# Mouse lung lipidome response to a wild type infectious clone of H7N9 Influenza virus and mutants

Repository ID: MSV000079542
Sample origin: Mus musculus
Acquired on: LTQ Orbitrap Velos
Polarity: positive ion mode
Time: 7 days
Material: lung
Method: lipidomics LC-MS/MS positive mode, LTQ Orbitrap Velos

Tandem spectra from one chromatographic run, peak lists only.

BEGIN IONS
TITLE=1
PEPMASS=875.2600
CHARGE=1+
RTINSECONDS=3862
601.6219 9
733.6765 100
734.6445 60
751.7441 6
815.4602 9
831.6451 90
832.6501 56
856.8289 3
END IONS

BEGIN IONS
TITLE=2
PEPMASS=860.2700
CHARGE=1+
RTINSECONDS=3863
184.0608 19
207.9726 8
295.1591 10
355.0781 46
429.1394 7
503.1349 18
538.4545 7
569.3018 7
577.1099 16
651.2897 11
652.7131 31
653.5651 17
673.5349 10
674.5122 61
675.4642 37
676.4286 7
677.6074 15
719.7188 15
736.8556 9
740.9576 11
762.6577 10
772.5265 49
773.5492 35
783.2571 7
785.8314 16
799.4211 14
800.5763 20
801.6365 100
815.1442 28
816.8148 24
817.7363 14
823.7128 11
827.0966 8
829.1282 8
841.7987 56
842.7144 24
END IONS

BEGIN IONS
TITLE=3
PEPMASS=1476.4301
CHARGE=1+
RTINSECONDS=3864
430.0930 5
599.2407 6
600.6226 19
601.6464 47
602.7282 27
603.5037 21
613.1492 4
629.0015 15
849.6226 24
856.6454 6
857.6115 7
858.6027 5
873.7135 8
874.6320 100
875.6089 71
876.6351 88
877.4792 58
900.3011 6
902.5544 3
1416.8116 6
1458.5608 7
END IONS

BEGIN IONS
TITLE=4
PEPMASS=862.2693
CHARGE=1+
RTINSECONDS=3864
184.0869 8
208.0744 23
281.1251 9
325.2298 7
340.9794 5
343.1847 8
355.0902 27
357.0891 4
358.0419 5
371.1021 9
399.2255 7
406.2574 6
415.2802 5
429.1185 7
430.1304 9
504.9777 5
545.8068 5
579.1848 10
655.7333 26
673.9133 5
676.6671 16
677.6643 34
678.4539 7
721.6909 6
760.9778 6
763.7218 13
764.8895 8
773.5339 8
774.7479 9
775.5990 26
786.9567 6
801.9084 6
802.7505 100
803.6528 62
843.7494 20
844.8112 15
END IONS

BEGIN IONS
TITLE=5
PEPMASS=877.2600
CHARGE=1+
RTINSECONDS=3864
184.0960 8
267.1315 3
341.1600 5
371.1080 11
372.1371 7
429.1083 7
430.0908 7
445.2966 5
446.2852 7
602.7903 4
623.6195 4
735.1604 8
735.7892 100
736.7644 100
754.5024 3
803.0231 4
813.8508 5
817.4399 12
818.5516 10
833.7841 28
834.6494 6
842.0266 3
859.8250 15
END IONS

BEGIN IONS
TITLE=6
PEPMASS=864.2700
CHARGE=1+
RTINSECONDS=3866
184.0516 6
208.0375 3
355.0924 7
492.5249 3
656.6528 6
678.6267 6
679.6740 6
681.6281 20
723.8037 4
776.6552 3
801.3424 5
803.7150 4
804.8729 25
805.6536 100
806.5466 5
819.0005 4
829.0614 4
846.8884 4
END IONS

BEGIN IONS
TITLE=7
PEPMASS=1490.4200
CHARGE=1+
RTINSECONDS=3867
636.3447 28
669.4690 23
697.6736 14
698.8872 25
728.4860 26
741.6409 22
785.8329 9
873.4003 19
889.7393 100
895.5394 30
898.4985 29
933.5916 13
1026.4102 9
1187.9835 52
1206.3247 32
1430.4868 45
1433.9192 27
1472.3447 49
1474.2738 30
END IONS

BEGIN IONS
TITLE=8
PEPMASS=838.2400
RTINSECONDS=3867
267.0172 3
268.0194 4
268.9989 6
270.0117 4
281.0750 8
282.0608 7
283.0736 14
284.0736 8
285.0281 6
343.0584 3
355.1094 17
356.1328 25
357.1107 59
358.0985 44
359.0955 35
360.1041 11
361.1003 5
431.1223 7
432.1148 6
433.1278 7
505.1794 5
506.1489 8
507.1428 10
508.1722 6
509.1928 3
581.2095 4
652.6239 3
654.7210 3
655.6517 7
777.9175 8
778.7190 100
779.6649 56
820.1053 7
821.1835 5
END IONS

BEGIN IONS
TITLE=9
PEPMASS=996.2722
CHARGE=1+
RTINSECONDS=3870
223.0631 5
237.0791 100
238.0796 21
239.0762 18
311.0977 4
END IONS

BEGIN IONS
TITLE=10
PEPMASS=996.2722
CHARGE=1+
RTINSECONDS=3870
207.0597 4
237.0766 100
238.0554 29
239.0574 21
281.0692 4
311.0502 11
312.1316 4
313.2084 4
341.0840 4
355.1562 10
356.1804 4
357.2005 5
371.1489 6
372.2187 5
373.1559 4
385.1515 4
429.1755 7
430.2416 3
431.2118 6
445.3083 4
459.2162 4
460.2454 4
533.2472 5
609.3212 3
682.4650 4
683.3387 4
835.7737 3
END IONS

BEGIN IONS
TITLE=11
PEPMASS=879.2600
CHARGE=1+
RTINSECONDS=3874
184.0334 6
261.9748 5
339.2923 4
355.1485 7
429.0865 5
430.1334 5
445.3276 6
446.1157 6
546.5926 5
555.6216 4
597.5638 22
599.4924 12
600.3707 4
605.4236 5
641.6033 5
737.8572 100
738.7762 87
739.5369 4
746.7339 4
752.6901 4
767.8773 5
785.5885 6
791.5811 5
797.7174 12
802.2117 22
819.0433 7
819.7744 7
820.7379 9
821.7634 5
835.7351 6
836.7928 6
842.8558 5
844.3215 11
860.8740 19
861.8921 37
862.7762 4
END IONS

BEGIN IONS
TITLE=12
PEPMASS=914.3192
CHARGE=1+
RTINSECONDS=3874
305.9578 4
616.4850 8
630.3662 5
731.7177 17
781.2654 3
811.7305 4
827.5693 3
837.7720 3
840.7894 3
853.9448 24
854.7991 23
855.6517 100
856.7677 4
868.9500 4
871.7987 4
895.7891 31
896.7811 35
897.8059 4
END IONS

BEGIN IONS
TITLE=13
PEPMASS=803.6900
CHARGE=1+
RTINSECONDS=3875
184.0175 100
185.0027 22
185.9967 8
662.6853 23
744.6899 3
747.2898 3
759.4905 7
760.6238 14
784.8237 7
785.7518 28
803.6866 13
END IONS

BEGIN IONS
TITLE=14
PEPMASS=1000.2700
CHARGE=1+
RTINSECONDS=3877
104.0638 5
111.9319 4
150.0314 4
172.8585 5
223.0608 5
237.0791 100
238.0795 34
239.0757 49
240.0775 8
270.0764 4
302.2846 4
383.3221 4
446.0242 5
465.9232 4
572.4489 4
646.1709 4
862.2997 4
END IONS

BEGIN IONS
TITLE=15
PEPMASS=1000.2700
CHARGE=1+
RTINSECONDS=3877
237.0695 100
238.0005 41
239.0057 79
239.9631 17
311.0070 8
313.1503 5
342.0605 5
343.0727 7
355.1469 6
356.1718 12
357.1306 8
371.0904 8
373.0865 8
374.2052 9
375.1454 5
385.1693 6
387.1265 8
389.4456 5
417.2701 5
431.2733 5
433.0427 6
445.1539 8
461.1916 8
505.1735 7
521.1898 10
535.1814 5
595.2473 6
607.2673 9
609.3116 7
610.2776 9
837.7603 15
838.7853 10
879.8568 5
967.3218 7
968.5377 12
982.3359 12
END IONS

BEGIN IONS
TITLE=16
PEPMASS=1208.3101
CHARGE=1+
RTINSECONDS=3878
250.8830 34
268.0000 32
280.9809 20
283.0504 40
325.1080 21
341.0279 21
342.1021 30
343.1565 32
355.1101 74
357.0890 100
358.1013 23
371.1909 39
372.2097 42
373.1503 20
374.0742 41
429.2075 35
429.9921 19
431.1509 68
432.1133 29
446.1635 35
447.3883 36
448.2075 27
449.1153 16
489.7963 21
521.1675 31
598.4429 18
704.2926 41
926.8145 18
1105.2775 27
1148.6576 25
1150.0658 39
1152.8119 21
1164.1044 22
1172.5919 17
1190.4081 31
1191.3137 28
END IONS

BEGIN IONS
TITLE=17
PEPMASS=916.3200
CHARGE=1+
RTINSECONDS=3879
571.4058 4
597.6133 5
599.5893 4
617.5063 11
631.4304 4
695.2216 4
731.5765 10
732.7349 12
733.6685 7
754.6775 6
770.7194 4
780.8049 5
793.7311 4
797.0198 4
804.4824 5
821.4127 7
827.8507 8
833.7898 4
841.8868 4
851.5778 15
852.7303 8
853.7777 70
854.8047 3
855.8718 31
856.6732 100
857.6230 32
859.5330 11
860.3843 22
863.6914 4
870.8879 4
872.0597 5
880.9548 9
881.7249 16
897.8441 38
898.7882 64
899.7798 6
END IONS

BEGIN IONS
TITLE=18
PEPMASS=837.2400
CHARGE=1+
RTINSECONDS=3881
146.9818 24
149.0450 25
150.0434 6
151.0417 10
184.0734 23
221.0842 19
222.0849 13
223.0803 12
225.0429 11
227.0395 7
240.0957 6
281.0508 7
282.0517 11
283.0486 14
284.0506 8
285.0099 9
286.0102 8
287.0070 13
299.0619 12
300.0626 13
301.0591 19
302.0606 8
355.0703 19
356.0704 24
357.0679 42
358.0684 33
359.0644 16
361.0272 10
362.0258 9
417.0359 8
418.0337 10
652.6003 13
653.6041 100
654.6139 50
777.5953 34
778.6091 20
END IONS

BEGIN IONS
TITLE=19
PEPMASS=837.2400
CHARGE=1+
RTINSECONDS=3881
267.9419 3
268.9170 4
280.9726 7
282.0243 7
282.9665 10
284.0187 6
355.0388 16
356.0371 27
357.0251 42
358.0039 33
359.0283 17
360.0480 5
420.3753 3
431.0903 5
432.0639 4
433.1180 3
505.1654 5
506.0886 8
507.0942 4
508.0849 5
651.5600 13
652.5630 19
653.6094 4
654.6901 3
776.6766 8
777.6351 100
778.6384 80
820.0312 5
END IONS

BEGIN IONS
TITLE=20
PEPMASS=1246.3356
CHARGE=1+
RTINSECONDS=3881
482.5154 31
607.4389 17
616.1262 20
700.9622 33
716.9961 18
793.7158 27
841.9187 17
852.7343 22
859.1270 25
887.2784 21
896.6964 24
906.1118 18
908.8171 22
1012.0532 17
1020.4521 18
1033.9260 17
1041.1342 44
1058.6510 22
1062.1864 28
1077.8770 18
1091.4974 30
1101.9658 23
1106.1936 23
1126.2670 23
1127.2228 35
1128.0137 23
1156.9895 24
1166.1360 18
1185.3370 30
1187.2397 95
1190.2417 28
1203.2606 22
1220.2885 17
1227.0605 22
1229.2635 100
1230.1334 54
END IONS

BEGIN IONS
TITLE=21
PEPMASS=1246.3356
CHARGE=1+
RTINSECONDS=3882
492.7444 23
549.2686 22
558.6105 28
563.3523 20
587.2619 24
653.7686 25
792.3987 29
796.9152 25
806.5444 30
817.3477 22
826.7544 51
841.9077 67
873.8563 24
941.4860 27
955.7159 39
990.8685 21
1003.2155 42
1007.1318 22
1021.6943 90
1025.2173 30
1041.8107 45
1045.0466 32
1056.8826 58
1077.4795 33
1098.0831 42
1103.1465 61
1110.8082 25
1112.5077 29
1157.9025 40
1164.8260 22
1173.9978 45
1184.0105 25
1186.2528 68
1188.1476 71
1228.2206 100
1228.9963 46
END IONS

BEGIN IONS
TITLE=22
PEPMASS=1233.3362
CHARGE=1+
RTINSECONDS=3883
250.9781 10
324.9744 12
341.0835 23
342.1971 29
355.1289 53
356.0616 31
369.2267 9
371.1238 60
371.9515 10
413.2581 14
429.1865 33
430.2208 15
445.2496 51
446.1886 23
476.9249 17
503.3187 18
519.2328 24
520.1603 9
608.2129 10
633.3157 15
658.5399 10
668.1124 14
694.5358 11
778.7615 11
810.8112 9
827.8691 11
864.5994 19
865.7079 13
891.0012 11
891.6169 10
907.5468 11
979.3937 8
1003.1147 10
1055.3201 11
1173.1316 22
1215.2557 100
END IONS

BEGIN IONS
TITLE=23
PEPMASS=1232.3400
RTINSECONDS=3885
264.9908 9
267.0985 8
280.9679 14
281.9937 15
341.0641 7
355.0331 96
357.1749 22
371.2006 40
401.1836 14
429.2097 100
445.1805 53
591.3141 22
593.3500 14
598.5036 19
599.5198 28
712.1288 12
782.5323 27
853.6680 10
867.7572 22
915.8270 6
949.8527 18
960.0953 8
979.7693 22
983.9907 14
1000.0480 14
1011.2979 15
1042.1721 17
1062.0228 8
1155.5421 23
1171.8643 21
1172.7346 18
1187.3734 21
1196.3718 16
1197.9388 13
1200.3572 7
1214.1702 61
END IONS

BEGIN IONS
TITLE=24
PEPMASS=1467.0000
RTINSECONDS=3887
576.2668 20
601.5553 9
704.7758 20
705.9342 12
706.7474 21
709.0111 28
715.2490 12
732.4859 88
733.2380 100
734.6923 79
735.7070 70
746.7880 23
774.7635 19
818.7367 21
824.6799 11
835.5334 14
839.5914 33
846.6415 23
848.5996 24
874.4606 21
876.4084 16
878.5208 15
893.6246 16
899.7114 24
901.8827 13
902.5653 32
990.7091 16
1036.9736 20
1169.0796 29
1185.7622 9
1208.2222 19
1221.0090 14
1408.0166 39
1420.8486 14
1423.0070 25
1449.3339 30
END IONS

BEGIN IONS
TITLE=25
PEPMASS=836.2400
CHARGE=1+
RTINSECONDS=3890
146.9818 17
149.0446 4
184.0733 15
207.9979 4
355.0705 4
356.0714 3
357.0678 6
358.0686 3
652.6003 100
653.6048 40
776.5920 31
777.5964 14
END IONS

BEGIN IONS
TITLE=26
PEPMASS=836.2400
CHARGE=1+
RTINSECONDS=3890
355.0937 3
356.0665 3
357.0614 7
651.5793 20
652.6436 5
776.6382 100
777.6377 51
END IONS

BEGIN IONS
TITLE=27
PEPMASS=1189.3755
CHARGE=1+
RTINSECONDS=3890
266.9932 34
281.0563 52
281.8723 18
341.0296 23
355.1049 92
356.1068 27
357.0739 25
371.1017 37
374.0579 12
400.9449 15
415.0518 23
429.1299 100
489.1320 19
503.0511 41
504.1790 20
505.1120 35
549.1263 14
579.0477 16
585.3422 13
587.4728 15
653.2722 36
695.7996 14
727.0890 28
743.5281 13
751.5319 12
801.2997 32
808.5897 17
874.8738 14
926.0548 12
1113.3788 68
1127.1068 18
1133.2556 20
1134.9683 18
1137.2186 12
1171.9263 25
1173.1052 43
END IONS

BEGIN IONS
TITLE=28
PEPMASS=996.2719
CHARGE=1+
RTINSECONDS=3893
207.0489 6
237.0331 100
266.9629 4
280.9818 8
311.0779 16
341.0010 6
355.1039 9
371.0274 7
385.1070 6
429.0930 8
445.2023 6
459.1615 6
503.1703 9
533.1888 8
607.1828 7
977.9344 4
978.9296 3
END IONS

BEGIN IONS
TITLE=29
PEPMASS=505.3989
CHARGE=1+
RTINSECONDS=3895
137.0602 4
221.0874 11
223.0877 7
249.2133 5
267.1552 4
281.0987 59
282.0157 24
282.9882 58
299.0769 5
323.2306 5
341.0494 5
343.2251 7
361.0514 4
391.3898 6
415.1223 4
416.0312 4
417.1160 36
419.2992 4
429.1306 5
431.3920 4
442.3637 8
445.1900 12
447.4576 9
449.4925 4
459.4505 17
460.2625 29
461.1894 5
463.0745 5
469.5403 12
477.5406 4
486.4797 12
487.4511 100
488.4510 19
489.1370 18
496.8914 4
497.5122 3
END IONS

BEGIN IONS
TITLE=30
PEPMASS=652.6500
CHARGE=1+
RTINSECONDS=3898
589.6596 3
607.6573 5
634.6759 100
635.4454 8
END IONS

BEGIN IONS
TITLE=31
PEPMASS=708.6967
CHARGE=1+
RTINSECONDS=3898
184.0734 28
185.0771 6
186.0775 4
407.3165 4
411.3477 4
439.2048 4
495.2658 61
551.3277 100
607.3911 64
663.4523 14
END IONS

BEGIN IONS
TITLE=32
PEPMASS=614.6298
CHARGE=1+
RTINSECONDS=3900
264.2693 100
265.2726 13
614.6248 18
END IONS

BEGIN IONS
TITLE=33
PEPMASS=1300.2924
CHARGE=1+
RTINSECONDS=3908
430.2778 88
446.1132 52
581.1921 49
675.9959 41
692.4004 48
769.8510 77
807.0596 49
809.6302 52
837.4976 57
880.6356 43
882.0237 78
915.7539 72
953.0487 51
1004.5369 45
1019.3959 57
1024.1615 63
1031.2203 36
1038.4551 60
1078.6924 44
1117.3004 62
1122.1110 56
1127.9336 66
1154.0787 43
1155.9681 36
1180.9585 60
1211.9340 44
1221.2461 51
1226.2402 82
1237.9097 49
1240.1990 87
1241.8127 72
1242.6615 62
1266.1195 46
1268.1578 46
1282.1582 100
1282.8370 44
END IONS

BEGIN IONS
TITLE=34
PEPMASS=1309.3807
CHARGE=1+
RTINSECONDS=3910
281.1459 20
341.0495 6
357.0444 12
372.3412 7
430.0656 8
431.1294 23
503.0887 10
816.2225 7
1023.3925 12
1165.1549 5
1260.6505 25
1261.3423 100
1275.5663 13
END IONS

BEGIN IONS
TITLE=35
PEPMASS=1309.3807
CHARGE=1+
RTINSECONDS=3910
267.0334 4
355.0257 38
356.1372 12
374.1064 7
415.2738 22
429.1385 46
430.0883 35
504.2221 20
577.2583 12
651.0861 6
773.3632 13
831.4790 18
1052.4094 23
1092.9886 6
1222.8422 12
1259.7607 64
1260.4207 100
1273.2095 14
1274.5542 60
END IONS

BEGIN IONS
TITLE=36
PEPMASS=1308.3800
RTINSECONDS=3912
340.9757 7
355.2715 27
371.0983 8
429.1318 49
503.1677 17
1037.3732 10
1242.4286 8
1258.8589 27
1259.4847 100
1272.3267 7
1273.4005 19
END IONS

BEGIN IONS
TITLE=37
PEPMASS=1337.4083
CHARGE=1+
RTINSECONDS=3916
281.0673 24
283.1153 27
325.0448 18
328.0308 17
341.0231 45
342.0812 18
355.1507 100
356.1505 71
357.1859 34
370.2785 23
371.1729 6
414.9488 28
429.0724 95
430.1464 51
431.2569 28
445.2189 51
447.2517 6
503.2713 15
504.2509 17
505.2296 21
563.0524 8
578.1281 13
593.1382 17
594.2070 16
649.5879 26
651.1860 10
732.5470 9
831.5099 21
842.1301 10
990.1461 19
1098.8035 20
1245.1272 49
1260.4403 10
1261.3429 27
1274.5920 10
1275.3993 42
END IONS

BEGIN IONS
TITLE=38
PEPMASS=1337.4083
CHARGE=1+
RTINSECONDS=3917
281.0865 11
282.0332 8
299.0285 6
324.9994 8
340.9557 33
341.9709 8
355.0990 93
356.0732 66
372.1465 6
400.9502 5
415.2584 11
416.1472 6
429.1944 100
430.1334 45
445.1077 46
446.1109 14
503.2076 31
504.3234 16
519.2938 7
577.0535 12
578.3837 5
710.6544 9
725.4091 6
755.7693 11
903.4453 15
1022.2932 5
1130.7863 12
1227.8309 11
1252.0723 12
1258.7505 8
1259.8856 31
1260.5704 14
1274.5403 67
1292.8862 13
1310.1477 12
1319.0831 8
END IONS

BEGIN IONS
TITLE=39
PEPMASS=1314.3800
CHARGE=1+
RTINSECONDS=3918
356.1270 21
432.3898 16
519.0475 13
741.6167 11
1059.8024 16
1264.3667 24
1265.4474 100
1279.3718 22
END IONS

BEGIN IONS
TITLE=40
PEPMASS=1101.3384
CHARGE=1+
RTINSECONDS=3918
163.0612 5
223.0631 7
237.0791 100
238.0796 21
239.0766 13
311.0990 6
END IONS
